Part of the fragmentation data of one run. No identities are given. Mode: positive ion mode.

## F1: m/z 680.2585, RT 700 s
INTENSE [25-100%]: 337.103; 365.134; 366.141
MODERATE [5-25%]: 245.862; 300.065; 338.108; 384.770; 403.799; 433.850; 634.594
FAINT [0-5%]: 243.096; 288.832; 363.986; 365.035; 366.874; 368.792; 408.961; 432.803; 439.716; 441.942; 451.052; 466.943; 498.926; 531.232; 543.744; 556.798; 600.885; 638.187

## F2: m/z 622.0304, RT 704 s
INTENSE [25-100%]: 622.024
MODERATE [5-25%]: 143.109; 160.967; 204.981; 243.955; 247.937; 285.115; 285.949; 391.783; 393.998; 399.026; 406.858; 427.963; 452.323; 453.772; 453.928; 458.924; 460.773; 485.983; 494.172; 496.243; 508.483; 539.990; 561.692; 569.396; 574.009; 589.586; 592.973

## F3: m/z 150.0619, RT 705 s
INTENSE [25-100%]: 105.034; 150.062
MODERATE [5-25%]: 106.036; 117.016; 126.997; 132.001; 140.954

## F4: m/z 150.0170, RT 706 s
INTENSE [25-100%]: 105.033
MODERATE [5-25%]: 106.041; 144.941; 150.013

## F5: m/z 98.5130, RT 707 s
INTENSE [25-100%]: 74.952; 80.971; 87.005; 96.007

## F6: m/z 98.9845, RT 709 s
INTENSE [25-100%]: 98.984
MODERATE [5-25%]: 87.003; 96.011

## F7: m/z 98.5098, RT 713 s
INTENSE [25-100%]: 87.004; 96.010
MODERATE [5-25%]: 80.970; 86.078; 90.947

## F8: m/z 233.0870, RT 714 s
INTENSE [25-100%]: 105.034; 106.042; 130.979; 197.009; 209.067
MODERATE [5-25%]: 86.984; 104.991; 107.039; 118.919; 136.954; 154.935; 154.985; 161.990; 162.897; 179.004; 184.013; 184.943; 187.016; 188.931; 198.002; 201.938; 208.977; 211.944; 212.985; 215.124; 221.970

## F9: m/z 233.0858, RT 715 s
INTENSE [25-100%]: 105.034; 209.064; 210.929; 211.942; 217.942
MODERATE [5-25%]: 137.097; 147.987; 154.990; 165.004; 181.046; 185.047; 188.924; 189.069; 193.935; 197.010; 205.930; 211.020; 213.871; 218.072; 225.001; 226.971; 229.951; 230.198

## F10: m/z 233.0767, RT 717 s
INTENSE [25-100%]: 233.078
MODERATE [5-25%]: 105.034; 179.008; 215.027
FAINT [0-5%]: 128.965; 135.103; 182.984; 197.013; 197.159; 203.895; 209.944; 210.940; 219.065

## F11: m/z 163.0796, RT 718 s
INTENSE [25-100%]: 105.034; 163.076
MODERATE [5-25%]: 116.963; 117.980; 139.980; 142.065
FAINT [0-5%]: 107.038; 118.939; 135.989

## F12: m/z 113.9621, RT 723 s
INTENSE [25-100%]: 90.947; 100.945; 113.963
MODERATE [5-25%]: 74.937; 90.000; 101.944; 108.956
FAINT [0-5%]: 91.940

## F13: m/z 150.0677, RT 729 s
INTENSE [25-100%]: 105.032
MODERATE [5-25%]: 77.037; 88.062; 98.998; 108.978; 131.005; 140.953

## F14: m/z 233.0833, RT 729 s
INTENSE [25-100%]: 83.085; 105.035; 178.965; 188.911; 197.015; 209.064; 211.943; 218.069
MODERATE [5-25%]: 158.152; 159.951; 163.071; 168.953; 186.147; 204.969; 210.892; 213.932; 216.021

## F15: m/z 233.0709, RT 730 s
INTENSE [25-100%]: 105.034; 178.997; 181.033; 188.928; 193.931; 197.013; 200.953; 208.984; 209.035; 209.067; 210.933; 211.942; 213.038; 215.026; 216.032
MODERATE [5-25%]: 163.082; 164.984; 175.916; 203.985; 212.120

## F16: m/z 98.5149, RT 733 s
INTENSE [25-100%]: 77.998; 87.002; 96.008

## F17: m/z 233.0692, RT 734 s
INTENSE [25-100%]: 192.977; 197.010; 209.067; 211.940; 224.949
MODERATE [5-25%]: 84.959; 98.985; 105.033; 134.061; 149.059; 160.995; 175.059; 179.000; 181.931; 191.885; 210.936; 210.964; 211.903; 215.025; 218.073; 227.971; 228.977; 229.964; 231.033

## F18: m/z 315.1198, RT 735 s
INTENSE [25-100%]: 149.059
MODERATE [5-25%]: 105.034; 150.063

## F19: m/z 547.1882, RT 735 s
INTENSE [25-100%]: 337.104; 338.112
MODERATE [5-25%]: 133.968; 233.078; 393.036; 425.826
FAINT [0-5%]: 105.022; 234.085; 235.083; 250.895; 374.083; 412.931; 457.111; 465.785; 468.829; 491.261; 492.264; 502.905; 512.845; 524.463; 539.485

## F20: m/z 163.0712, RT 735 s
INTENSE [25-100%]: 105.034; 163.075
MODERATE [5-25%]: 116.967; 117.977; 119.975; 122.024; 139.980; 151.043; 160.062

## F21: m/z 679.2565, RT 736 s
INTENSE [25-100%]: 337.106; 365.136
MODERATE [5-25%]: 338.113; 366.140; 367.148; 499.934
FAINT [0-5%]: 197.016; 209.939; 345.153; 439.374; 497.762; 522.660; 523.048; 536.662; 541.707; 613.723; 627.938; 640.011; 641.317; 651.614; 655.432

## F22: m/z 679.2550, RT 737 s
INTENSE [25-100%]: 337.106; 365.132
MODERATE [5-25%]: 197.008; 227.130; 238.027; 338.109; 366.097; 366.138; 367.144; 368.153; 388.353; 473.083; 486.812; 525.822; 557.413; 576.610; 598.182; 636.648
FAINT [0-5%]: 105.030; 170.845; 177.064; 233.077; 311.004; 337.166; 506.984; 558.692; 563.406; 669.397

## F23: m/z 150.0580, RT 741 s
INTENSE [25-100%]: 105.033
MODERATE [5-25%]: 95.053; 106.038; 126.968; 141.032; 148.093

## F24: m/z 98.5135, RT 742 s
INTENSE [25-100%]: 87.004; 96.009
MODERATE [5-25%]: 77.998; 80.971; 87.112; 90.940; 95.009

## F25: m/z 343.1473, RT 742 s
INTENSE [25-100%]: 163.076
MODERATE [5-25%]: 105.033; 164.078

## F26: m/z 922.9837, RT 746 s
INTENSE [25-100%]: 247.934; 321.933; 453.949; 565.964; 677.973; 789.989
MODERATE [5-25%]: 210.929; 229.921; 245.934; 248.915; 250.912; 254.971; 256.961; 259.939; 319.934; 340.922; 341.936; 342.918; 411.943; 431.944; 433.935; 543.973; 545.984; 566.987; 675.980; 678.999; 789.914; 790.993

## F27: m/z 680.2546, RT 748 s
INTENSE [25-100%]: 337.103; 365.135
MODERATE [5-25%]: 366.136
FAINT [0-5%]: 281.138; 338.109; 367.127; 383.885; 508.171; 520.833; 558.691; 604.546; 632.918; 637.532

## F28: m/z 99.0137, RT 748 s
INTENSE [25-100%]: 80.974; 87.005; 96.010; 97.009

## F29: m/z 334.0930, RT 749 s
INTENSE [25-100%]: 149.060
MODERATE [5-25%]: 105.034; 150.061; 334.096
FAINT [0-5%]: 233.080; 238.941

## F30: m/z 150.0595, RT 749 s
INTENSE [25-100%]: 105.034; 150.062
MODERATE [5-25%]: 77.038; 105.003; 106.035; 108.957; 126.974; 131.931
FAINT [0-5%]: 112.046; 144.974; 146.029

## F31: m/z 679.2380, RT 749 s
INTENSE [25-100%]: 337.104; 365.137; 366.140
MODERATE [5-25%]: 338.109
FAINT [0-5%]: 105.030; 337.054; 368.836; 384.992; 538.067; 538.729; 593.895; 612.314; 630.406; 630.469

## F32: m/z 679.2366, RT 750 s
INTENSE [25-100%]: 337.105; 365.135
MODERATE [5-25%]: 338.106; 365.085; 366.140
FAINT [0-5%]: 339.915; 367.149; 481.490; 613.717

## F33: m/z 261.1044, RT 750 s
INTENSE [25-100%]: 149.060; 168.923; 197.096; 201.013; 208.874; 220.888; 227.167; 237.944; 238.933; 258.048

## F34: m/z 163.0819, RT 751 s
INTENSE [25-100%]: 105.034
MODERATE [5-25%]: 100.995; 116.967; 117.978; 119.976; 121.041; 131.042; 135.991; 136.070; 139.981
FAINT [0-5%]: 131.083

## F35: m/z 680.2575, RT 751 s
INTENSE [25-100%]: 337.107; 365.135
MODERATE [5-25%]: 283.028; 338.108; 366.142; 367.137
FAINT [0-5%]: 149.062; 298.073; 337.044; 337.994; 366.092; 531.927; 588.990; 615.832

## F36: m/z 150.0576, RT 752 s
INTENSE [25-100%]: 105.033
MODERATE [5-25%]: 92.903; 95.053; 106.038; 121.102; 132.006; 132.033
FAINT [0-5%]: 90.898; 108.989

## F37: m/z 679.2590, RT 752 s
INTENSE [25-100%]: 337.105; 365.136
MODERATE [5-25%]: 338.080; 338.106; 366.142
FAINT [0-5%]: 155.041; 375.462; 459.764; 557.239; 568.978; 667.675

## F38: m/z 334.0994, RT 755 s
INTENSE [25-100%]: 149.060
MODERATE [5-25%]: 105.032; 150.064; 334.096
FAINT [0-5%]: 134.875; 280.912

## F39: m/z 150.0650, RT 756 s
INTENSE [25-100%]: 105.035; 150.063
MODERATE [5-25%]: 88.012; 106.038; 107.037; 121.999; 122.023; 128.020; 131.998; 140.041

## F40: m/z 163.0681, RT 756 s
INTENSE [25-100%]: 105.032
MODERATE [5-25%]: 95.052; 104.992; 117.958; 120.045; 129.974; 134.011; 139.050; 139.988

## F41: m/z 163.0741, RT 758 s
INTENSE [25-100%]: 105.034; 163.075
MODERATE [5-25%]: 78.040; 97.970; 117.058; 119.979; 127.972; 132.967; 139.982
FAINT [0-5%]: 95.047

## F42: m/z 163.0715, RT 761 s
INTENSE [25-100%]: 105.034; 163.075
MODERATE [5-25%]: 117.056; 119.038
FAINT [0-5%]: 113.964; 115.037

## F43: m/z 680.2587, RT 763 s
INTENSE [25-100%]: 337.104; 365.136; 366.141
MODERATE [5-25%]: 149.058; 338.101
FAINT [0-5%]: 367.148; 634.208

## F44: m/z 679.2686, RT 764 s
INTENSE [25-100%]: 337.103; 365.134
MODERATE [5-25%]: 338.105; 339.114; 366.140; 440.309; 550.046
FAINT [0-5%]: 231.940; 233.074; 366.011; 367.137; 438.316; 486.031; 511.676; 513.499; 571.548; 579.171; 628.877; 670.352

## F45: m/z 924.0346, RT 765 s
INTENSE [25-100%]: 922.010
MODERATE [5-25%]: 677.970; 789.992
FAINT [0-5%]: 247.934; 250.913; 321.932

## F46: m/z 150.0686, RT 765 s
INTENSE [25-100%]: 105.033; 106.035
MODERATE [5-25%]: 140.953; 144.981

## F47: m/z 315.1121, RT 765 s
INTENSE [25-100%]: 149.060
MODERATE [5-25%]: 105.033; 150.063

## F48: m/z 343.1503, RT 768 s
INTENSE [25-100%]: 105.032; 163.075
MODERATE [5-25%]: 106.034; 164.075
FAINT [0-5%]: 149.059

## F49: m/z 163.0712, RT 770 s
INTENSE [25-100%]: 105.033; 163.075
MODERATE [5-25%]: 106.036; 139.980; 152.957
FAINT [0-5%]: 131.050; 159.966

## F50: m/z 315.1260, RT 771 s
INTENSE [25-100%]: 149.060
MODERATE [5-25%]: 105.033; 150.063

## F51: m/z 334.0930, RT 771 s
INTENSE [25-100%]: 149.060
MODERATE [5-25%]: 105.035; 150.063; 334.092

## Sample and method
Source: Homo sapiens
MS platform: maXis
Study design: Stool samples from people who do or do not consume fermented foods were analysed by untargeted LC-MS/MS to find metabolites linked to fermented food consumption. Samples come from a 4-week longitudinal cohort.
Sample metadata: material: feces
Title: Danone fermentation study
